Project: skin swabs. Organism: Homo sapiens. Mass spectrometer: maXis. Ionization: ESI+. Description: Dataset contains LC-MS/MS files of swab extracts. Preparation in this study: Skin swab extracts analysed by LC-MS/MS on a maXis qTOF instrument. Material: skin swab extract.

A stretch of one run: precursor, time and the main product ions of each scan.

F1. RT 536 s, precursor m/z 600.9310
560.3887:18 503.3601:16 428.3171:16 363.0932:18 348.2836:22 347.2724:31 331.2084:16 322.2458:19 311.2380:17 301.7238:36 272.1890:18 267.0988:15 243.1768:21 231.1977:24 229.1241:30 228.1475:23 228.1201:100 214.1608:20 174.1551:37 173.1530:76 157.1179:17 125.0775:15 123.0911:17 117.1209:15 117.0921:52 116.1209:21 115.1121:51 101.0948:37

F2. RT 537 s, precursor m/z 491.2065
489.2930:7 489.2041:6 488.3462:4 476.3902:11 465.7926:8 413.3398:7 349.2375:8 348.2257:9 339.7893:6 288.0749:25 287.0891:9 286.0778:65 286.0308:5 284.0653:9 258.8216:6 250.0446:6 229.1207:16 228.1187:100 190.9611:5 170.1164:7 98.9854:20

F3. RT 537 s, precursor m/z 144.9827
144.9810:100 131.9606:38 123.9633:3 121.9657:59 103.9555:18

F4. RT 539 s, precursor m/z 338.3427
303.3181:70 257.2562:91 256.2579:90 233.2233:86 128.1077:79 123.1126:100 111.0792:94 96.0875:66

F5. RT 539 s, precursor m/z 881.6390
881.6312:100 880.0979:2 879.6998:2 879.6093:3 878.6757:3 877.6558:5 855.0125:2 852.5642:2 815.5682:2 810.5161:2 804.5589:3 795.5280:2 750.8365:3 690.4675:2 675.4384:2 657.2369:2 606.7280:2 559.1345:2 531.3536:2 473.2843:2 433.3014:2 388.2499:2 319.2657:3 234.0128:2 228.1201:7 227.1980:4 117.0907:3 107.0484:2

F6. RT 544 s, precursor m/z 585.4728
585.4695:100 583.3768:3 582.6163:3 581.0286:2 569.4373:5 547.3424:2 544.9855:3 541.7199:1 538.5584:4 538.5234:2 537.5439:2 525.2937:2 451.3753:2 408.0395:3 388.2775:2 379.9711:2 373.1280:1 363.9882:1 348.9763:2 282.2743:3 269.2476:2 263.2070:2 228.1353:4 228.1186:6 211.7864:2 209.2635:1 206.1389:2 115.1136:4

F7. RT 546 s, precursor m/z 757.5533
755.9960:21 755.1647:33 754.6216:54 743.9241:16 739.5111:9 739.2563:7 737.5005:44 725.4100:26 716.4309:27 707.3992:25 640.9263:33 640.4373:100 591.1257:35 556.0592:23 553.4204:23 503.1120:15 499.3984:30 484.3377:40 472.6594:19 437.9276:21 437.2234:13 433.2542:33 365.1477:29 279.1080:27 273.1658:15 254.8204:23 233.1710:27 227.1297:21

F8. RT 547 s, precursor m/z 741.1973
737.5052:23 737.4565:28 686.4452:25 649.5477:20 640.4470:29 567.4099:23 547.3538:26 505.1090:23 503.1110:70 429.0880:19 415.0296:30 359.0294:24 355.0728:38 329.9679:19 326.9662:70 309.0259:22 302.0591:22 301.0610:35 300.0591:23 299.0601:100 295.0994:24 281.0539:73 239.0934:38 233.1684:18 228.1181:33 223.0877:23 209.0281:20 101.0981:21

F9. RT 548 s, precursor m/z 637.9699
637.9606:57 635.5452:24 632.7061:43 629.4520:56 622.4081:37 620.7853:27 617.5164:24 609.3665:33 561.4310:27 553.4298:29 522.3721:24 474.9058:23 430.0396:23 369.2596:24 329.1871:25 312.2986:24 311.2188:35 308.2464:26 303.1757:28 279.2275:32 258.8216:27 240.2376:30 231.1981:37 228.1218:100 214.1580:57 173.1507:60 131.1064:40 115.1128:42

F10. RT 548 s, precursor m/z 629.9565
627.4772:36 602.4063:21 585.5374:22 579.3661:30 544.3652:22 521.4003:24 445.2877:21 434.6974:34 429.2974:21 422.2049:24 387.2787:23 369.2611:31 345.0413:20 303.8087:21 301.2109:22 272.1992:23 259.1550:22 251.1902:28 243.1743:38 231.1944:32 228.1138:38 196.8648:22 185.1450:27 173.1558:69 117.0917:35 116.1141:25 115.1126:100 101.0980:66

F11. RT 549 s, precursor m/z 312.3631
312.3625:100 310.3172:5 284.2833:3 228.1207:15 109.1015:4 97.1011:4

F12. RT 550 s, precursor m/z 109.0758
109.0761:100

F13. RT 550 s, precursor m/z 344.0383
342.2541:5 231.1028:5 229.1314:10 228.1592:5 228.1204:100 226.2170:7 188.0858:8 187.0485:7 172.9846:10

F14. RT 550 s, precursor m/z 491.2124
489.3131:12 488.4134:8 472.4650:13 471.8038:7 462.9516:11 450.3779:12 449.4138:6 448.9955:14 447.3364:6 413.3895:9 370.9294:7 343.2045:7 325.2015:6 318.9965:7 288.0823:13 287.1130:8 286.0780:66 283.8402:7 270.0411:9 267.2682:10 255.2345:13 230.1300:8 229.1241:9 228.2336:5 228.1199:100 220.8658:9 206.1368:14 157.0409:9

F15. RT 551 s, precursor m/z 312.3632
312.3611:100 310.3156:3 237.2220:3 228.1193:10

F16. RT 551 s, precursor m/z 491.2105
476.4222:12 449.3492:10 445.3571:10 439.9753:8 410.8329:12 397.0012:7 329.0983:8 325.9384:11 325.1319:9 295.2242:14 290.7968:10 288.0772:35 286.0777:92 273.1033:9 267.2703:30 229.1369:14 228.1235:100 228.0651:19 215.2021:10 181.0937:4 137.1297:11

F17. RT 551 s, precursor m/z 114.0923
114.3195:3 114.1138:21 114.0923:100 113.0733:16

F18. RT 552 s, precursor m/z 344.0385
342.3944:11 342.2612:9 327.1922:9 306.2387:11 299.1733:10 285.0680:4 230.1222:15 229.1238:29 228.1218:100 199.1732:8 189.0789:7 77.0055:13

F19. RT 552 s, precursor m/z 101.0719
101.0724:100 100.0783:9

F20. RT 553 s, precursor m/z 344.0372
296.2909:11 229.1252:11 228.1207:100 228.0911:26 158.0709:14 145.0224:12

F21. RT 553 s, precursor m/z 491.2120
489.3038:11 489.1827:9 452.5009:6 448.3607:9 447.3443:10 429.5060:8 395.3772:10 387.3146:6 341.0454:7 318.8007:9 288.9037:5 288.0754:19 287.1083:11 287.0797:14 286.1148:11 286.0795:82 280.8093:8 261.1794:11 242.2844:10 228.1184:100 221.0945:17 172.8643:8 171.8388:8 149.0163:12 85.1006:15

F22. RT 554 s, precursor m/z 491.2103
489.3389:8 488.3881:10 487.7990:5 474.8664:8 448.3415:8 447.3368:6 413.2805:5 404.9830:7 365.9610:10 332.0418:8 321.2362:8 289.0795:5 288.0786:28 287.0851:24 286.2621:8 286.1848:9 286.0771:68 286.0291:7 251.1749:7 243.1039:8 236.2428:10 229.1227:7 228.1197:100 217.0463:5 140.0660:7 133.0363:6 98.9858:10 80.9512:12

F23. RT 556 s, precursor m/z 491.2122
489.4390:4 487.8402:9 487.7999:4 475.3927:5 463.9711:10 412.1952:5 335.1975:4 320.0173:7 306.7154:5 288.0802:18 288.0019:4 287.0894:10 286.1310:10 286.0792:71 267.2751:7 263.0207:4 254.0574:6 242.2886:5 229.1277:7 228.1192:100 162.0173:5 126.0865:5

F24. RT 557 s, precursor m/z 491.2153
475.3436:7 357.8193:9 334.2099:10 316.8019:4 288.9634:5 288.0703:31 287.1085:7 287.0752:11 286.0800:97 284.1479:4 248.9689:5 229.1240:36 228.1541:11 228.1187:100 211.1542:10 98.9830:10

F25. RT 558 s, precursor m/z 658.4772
658.4714:19 601.4313:16 504.7954:19 445.3197:27 427.3068:16 372.2530:20 348.2842:30 347.2871:42 330.2358:42 311.2222:22 286.0753:25 270.2223:20 254.2437:15 233.2143:15 233.1721:37 232.1946:19 231.2003:38 228.1192:98 214.1532:75 200.8611:16 175.1300:34 173.1528:100 173.1176:18 117.0904:54 116.1142:20 115.1126:37 101.0983:25 81.0330:34

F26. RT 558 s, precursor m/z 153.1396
153.1397:100 111.0926:15 110.0940:8

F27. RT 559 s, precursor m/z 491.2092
489.3590:6 488.3851:6 449.3706:5 447.2503:7 445.7679:4 403.1667:5 288.0908:7 288.0696:7 286.1145:5 286.0794:100 272.1255:5 267.2655:6 229.1286:18 228.1203:100 225.9079:4 193.1653:5 98.9887:7

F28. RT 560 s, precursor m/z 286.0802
284.3186:15 254.9410:7 247.0878:6 243.8910:6 230.0769:4 229.1076:9 228.1183:100 80.9492:11

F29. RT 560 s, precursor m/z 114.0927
114.0913:100 114.0542:21

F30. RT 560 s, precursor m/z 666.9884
666.9880:100 664.7603:19 663.4561:21 661.4382:17 621.4219:18 559.3694:13 552.3092:13 531.3605:16 505.3605:13 431.0931:14 429.0902:13 375.0573:15 371.1023:15 330.2428:14 291.2142:15 256.8179:14 252.0495:16 229.2146:15 229.1224:18 228.1494:22 228.1148:25 183.1388:17 175.1334:36 173.1532:69 147.1025:13 117.0894:37 115.1139:27 100.0815:19

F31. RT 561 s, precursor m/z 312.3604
312.3599:100 310.3116:7 294.2795:1 290.8471:3 290.0995:2 273.0109:4 249.9592:2 228.2298:1 228.1212:11

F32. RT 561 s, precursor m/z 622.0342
622.0285:100 620.4385:5 619.3861:6 606.5838:7 579.5821:6 561.1221:8 558.0016:10 541.0111:6 539.9928:5 477.9850:7 475.9820:5 455.9945:5 437.2391:7 423.3154:5 411.9838:8 392.0177:6 331.9582:8 306.8296:6 295.2653:6 271.9417:10 257.9940:7 251.9437:6 248.9109:8 228.1179:16 227.9326:11 206.1569:6 192.2040:12 118.0996:6

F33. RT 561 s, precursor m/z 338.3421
322.3234:89 321.3207:100 296.0318:67 278.1938:83 242.1640:96 109.1027:89 100.1118:92 83.0841:91

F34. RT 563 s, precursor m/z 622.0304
622.0319:100 620.4352:5 619.4829:5 619.3998:5 616.0630:5 578.9973:4 546.1147:7 539.9880:6 457.9831:7 449.2556:7 433.2292:5 422.4292:8 417.1164:5 415.1510:7 381.3825:5 377.9787:4 373.9606:6 368.2845:5 331.9656:9 329.0570:11 312.9503:8 311.9522:7 301.1270:7 288.1562:6 284.0387:7 244.0920:8 228.1232:12 191.9554:5

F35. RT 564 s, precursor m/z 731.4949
731.4952:100 729.5520:18 728.4697:16 688.4341:19 687.4850:18 687.4368:40 686.4963:14 686.4299:29 672.3705:16 664.4525:23 663.4471:24 648.4002:13 600.9702:19 545.9791:15 524.8542:15 479.3493:14 469.1821:18 450.0473:23 445.3031:13 439.2015:17 389.2471:14 379.1242:15 323.1147:17 283.0614:17 228.1160:14 213.0114:14 133.0950:15 90.9768:19

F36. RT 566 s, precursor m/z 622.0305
622.0366:100 619.9386:14 619.3991:18 618.4822:17 577.2778:9 555.8536:13 548.3364:11 485.2723:11 477.9852:25 456.1334:10 418.8580:8 415.9915:19 413.9854:25 397.2401:10 393.9552:15 392.0147:11 379.9742:10 368.1320:20 363.3228:15 356.9460:9 347.2565:9 335.0650:12 329.9630:12 286.0320:9 282.2836:11 250.0972:8 228.1237:21 227.9401:12

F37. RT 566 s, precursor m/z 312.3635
312.3611:100 292.9935:2 268.2957:3 247.0518:4 228.1207:19 193.1540:3 149.0808:4

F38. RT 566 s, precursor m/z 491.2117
489.4641:5 452.9991:7 447.0087:6 435.3956:8 397.8130:6 361.9926:10 288.0752:39 287.0782:5 286.0780:100 283.0811:11 277.8077:9 228.1178:75 227.9644:10 218.0126:6 198.8594:5 153.0634:4 140.0111:6 99.1169:13

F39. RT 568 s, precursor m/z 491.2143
489.1404:10 488.3738:12 488.2462:4 424.3509:6 342.0240:5 341.2609:6 323.1494:11 288.0716:14 287.0787:7 286.0803:70 267.2694:5 230.1247:9 229.1520:8 229.1250:18 228.1191:100 206.1384:11 127.1565:9 98.9828:9

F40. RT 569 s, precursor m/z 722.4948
720.8171:31 720.6401:36 720.5049:46 720.0000:19 719.6342:28 707.1458:32 695.4045:22 691.0135:19 685.4359:58 664.4462:30 663.4490:100 645.4437:21 608.3972:28 607.3963:22 552.3410:27 551.3232:39 513.3896:21 495.2759:30 439.2205:19 419.2759:28 388.1137:25 383.1311:31 358.1877:23 327.0704:25 291.2155:28 270.9654:25 251.1688:46 205.0689:21

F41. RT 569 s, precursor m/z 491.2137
426.8022:6 409.0069:6 321.2785:4 292.0768:7 288.0758:12 287.1160:4 287.0809:5 286.0804:48 253.0643:6 237.0493:4 228.1596:5 228.1191:100 223.1271:4 202.0071:4 98.9821:7 85.1019:6

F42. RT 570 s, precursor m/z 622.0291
622.0256:100 620.4101:8 619.4406:14 618.9216:6 584.0057:9 578.9393:6 558.0394:10 540.0047:12 539.9688:9 477.3303:9 452.0744:6 415.9922:7 413.9808:13 381.9674:11 377.1314:6 357.1505:9 341.9923:6 305.1988:7 304.0996:8 287.1210:7 274.9266:6 270.9386:6 248.9762:6 248.1630:7 228.1168:25 227.9381:11 186.9698:10 117.0900:8

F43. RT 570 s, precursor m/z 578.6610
578.6579:100 575.8854:7 574.6967:3 559.9189:4 554.1339:7 539.4448:5 536.2365:4 534.8800:2 531.4438:4 519.9796:5 510.2079:5 498.3643:3 494.9435:7 376.9503:3 374.1823:2 373.9793:5 373.1956:3 373.0424:5 352.1811:5 333.3089:5 326.3754:7 300.3047:5 299.3472:5 298.3416:7 296.2523:7 273.8288:2 228.1190:19 140.9114:3

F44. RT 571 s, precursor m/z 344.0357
286.0879:15 229.2914:7 229.1250:12 228.1154:100 177.1594:19

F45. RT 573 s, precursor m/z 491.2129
489.3752:17 489.2996:9 488.3469:6 455.0695:5 382.2152:15 347.2099:16 339.8097:6 288.0745:29 286.0846:56 274.8143:11 229.1197:22 228.1183:100 227.0887:11 226.2149:13 183.2101:16 99.1156:17

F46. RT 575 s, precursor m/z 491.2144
488.3509:4 475.4044:6 473.1701:7 469.9738:5 464.1387:6 430.9507:8 408.8114:6 288.0768:16 287.9791:6 287.1103:11 287.0838:17 286.0779:92 284.1127:6 233.9692:6 230.1292:5 229.1258:14 228.1628:20 228.1204:100 215.7941:10 206.1409:10 198.0914:10

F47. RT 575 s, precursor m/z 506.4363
471.1856:17 470.1908:18 469.8615:5 469.1949:10 468.1879:17 467.1875:15 448.3984:25 447.4738:11 447.3954:19 349.2159:30 319.1190:25 307.2230:19 298.0284:15 265.1931:44 249.9803:16 234.0516:27 232.0456:18 229.1251:17 228.1207:45 187.9873:6 183.2130:100 114.1557:5 113.1219:16 99.1131:30 85.0993:26

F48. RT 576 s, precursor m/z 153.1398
153.1355:100 153.1061:15 153.0836:18

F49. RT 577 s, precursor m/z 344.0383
298.0858:7 279.1123:8 258.8189:15 229.2832:6 229.1259:10 228.1189:100 204.0941:9 174.9520:13 169.1382:23

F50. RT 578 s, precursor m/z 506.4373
504.3764:34 502.4221:21 502.0091:21 489.2810:35 488.4148:35 470.1750:25 467.1811:34 447.3962:63 427.2694:35 345.1439:24 306.2279:29 298.9952:20 298.3479:30 282.2784:87 280.0679:41 265.1956:34 262.0394:40 254.2491:58 253.2658:29 243.0305:33 242.0588:31 228.1242:100 226.2257:25 217.0311:47 206.1347:30 183.2190:77 113.1353:42 85.1057:44

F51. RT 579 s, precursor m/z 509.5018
509.5020:89 507.3427:18 484.9883:14 469.3857:50 449.7910:16 449.3742:16 448.1341:18 416.0237:20 396.0002:19 310.3164:18 303.0602:16 287.1733:15 283.2779:27 282.2768:100 271.2707:17 266.0634:13 265.1827:15 258.0390:20 255.2502:31 254.2478:61 253.2661:21 244.1029:21 228.1134:19 226.2123:14 226.1882:19 183.2146:25 159.9843:14 157.0759:22
